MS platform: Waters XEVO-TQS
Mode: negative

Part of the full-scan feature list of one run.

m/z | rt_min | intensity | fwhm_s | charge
185.080 | 0.22 | 1.3e6 | 16 | -
235.016 | 0.35 | 1.7e6 | 37 | -
156.719 | 0.35 | 1.6e6 | 26 | -
201.022 | 0.35 | 1.1e6 | 13 | -
231.815 | 0.35 | 1.0e6 | 16 | -
88.854 | 0.40 | 1.6e6 | 18 | -
147.051 | 0.40 | 1.4e6 | 18 | -
128.037 | 0.40 | 1.3e6 | 16 | -
216.386 | 0.40 | 1.3e6 | 11 | -
136.616 | 0.48 | 1.6e6 | 53 | -
89.174 | 0.53 | 1.5e6 | 24 | -
156.783 | 0.53 | 1.4e6 | 47 | -
92.631 | 0.53 | 1.3e6 | 24 | -
135.207 | 0.57 | 1.7e6 | 26 | -
194.876 | 0.66 | 1.3e6 | 26 | -
298.778 | 0.66 | 1.0e6 | 26 | -
135.079 | 0.70 | 1.7e6 | 40 | -
123.939 | 0.70 | 1.6e6 | 24 | -
120.994 | 0.75 | 1.7e6 | 26 | -
117.281 | 0.75 | 1.6e6 | 18 | -
116.448 | 0.75 | 1.5e6 | 42 | -
118.817 | 0.75 | 1.4e6 | 55 | -
216.386 | 0.75 | 1.3e6 | 37 | -
119.201 | 0.75 | 1.1e6 | 13 | -
241.034 | 0.79 | 1.5e6 | 21 | -
478.979 | 0.84 | 1.7e6 | 18 | -
134.439 | 0.84 | 1.6e6 | 29 | -
479.043 | 0.84 | 1.4e6 | 100 | -
200.829 | 0.84 | 1.2e6 | 24 | -
201.278 | 0.84 | 1.2e6 | 18 | -
248.716 | 0.84 | 1.2e6 | 34 | -
169.011 | 0.84 | 1.1e6 | 32 | -
161.072 | 0.88 | 1.6e6 | 24 | -
136.552 | 0.88 | 1.6e6 | 55 | -
126.052 | 0.88 | 1.4e6 | 13 | -
89.238 | 1.01 | 1.3e6 | 18 | -
156.655 | 1.05 | 1.7e6 | 11 | -
268.818 | 1.05 | 1.7e6 | 40 | -
88.726 | 1.05 | 1.7e6 | 26 | -
88.854 | 1.05 | 1.5e6 | 21 | -
171.188 | 1.05 | 1.3e6 | 16 | -
280.981 | 1.10 | 1.6e6 | 40 | -
134.695 | 1.10 | 1.4e6 | 18 | -
264.977 | 1.14 | 1.3e6 | 24 | -
151.661 | 1.14 | 1.1e6 | 16 | -
120.930 | 1.14 | 1.1e6 | 24 | -
124.131 | 1.19 | 1.7e6 | 42 | -
499.143 | 1.19 | 1.6e6 | 37 | -
256.526 | 1.19 | 1.4e6 | 24 | -
128.101 | 1.19 | 1.3e6 | 29 | -
498.311 | 1.19 | 1.1e6 | 24 | -
240.970 | 1.23 | 1.5e6 | 32 | -
93.336 | 1.23 | 1.1e6 | 16 | -
479.427 | 1.27 | 1.7e6 | 37 | -
266.705 | 1.27 | 1.4e6 | 66 | -
248.972 | 1.27 | 1.2e6 | 18 | -
284.502 | 1.32 | 1.7e6 | 21 | -
89.110 | 1.32 | 1.5e6 | 42 | -
168.435 | 1.32 | 1.0e6 | 24 | -
240.906 | 1.36 | 1.4e6 | 47 | -
266.577 | 1.36 | 1.4e6 | 16 | -
123.747 | 1.41 | 1.7e6 | 71 | -
89.046 | 1.41 | 1.6e6 | 45 | -
125.988 | 1.41 | 1.4e6 | 16 | -
477.635 | 1.41 | 1.4e6 | 16 | -
169.075 | 1.41 | 1.3e6 | 18 | -
123.683 | 1.45 | 1.6e6 | 24 | -
120.866 | 1.45 | 1.4e6 | 24 | -
181.047 | 1.45 | 9.6e5 | 24 | -
59.722 | 1.45 | 9.4e5 | 16 | -
160.880 | 1.49 | 1.3e6 | 42 | -
156.719 | 1.49 | 1.1e6 | 24 | -
125.796 | 1.54 | 1.7e6 | 16 | -
265.105 | 1.54 | 1.4e6 | 24 | -
283.926 | 1.54 | 1.4e6 | 87 | -
127.717 | 1.54 | 1.4e6 | 21 | -
241.098 | 1.54 | 1.3e6 | 18 | -
168.819 | 1.58 | 1.6e6 | 108 | -
267.218 | 1.58 | 1.6e6 | 24 | -
152.301 | 1.58 | 1.5e6 | 47 | -
165.234 | 1.63 | 1.7e6 | 26 | -
269.266 | 1.63 | 1.5e6 | 24 | -
293.145 | 1.63 | 1.4e6 | 24 | -
248.652 | 1.63 | 1.2e6 | 37 | -
159.152 | 1.67 | 1.6e6 | 21 | -
164.465 | 1.67 | 1.2e6 | 45 | -
125.924 | 1.67 | 1.2e6 | 21 | -
268.690 | 1.67 | 1.1e6 | 42 | -
168.883 | 1.71 | 1.6e6 | 40 | -
93.336 | 1.71 | 1.6e6 | 32 | -
631.964 | 1.71 | 9.8e5 | 29 | -
269.010 | 1.76 | 1.6e6 | 61 | -
241.162 | 1.76 | 1.6e6 | 26 | -
499.207 | 1.80 | 1.7e6 | 45 | -
256.462 | 1.80 | 1.6e6 | 45 | -
138.152 | 1.80 | 1.2e6 | 18 | -
156.655 | 1.80 | 1.2e6 | 34 | -
283.990 | 1.85 | 1.7e6 | 74 | -
200.894 | 1.85 | 1.3e6 | 42 | -
232.967 | 1.85 | 1.2e6 | 11 | -
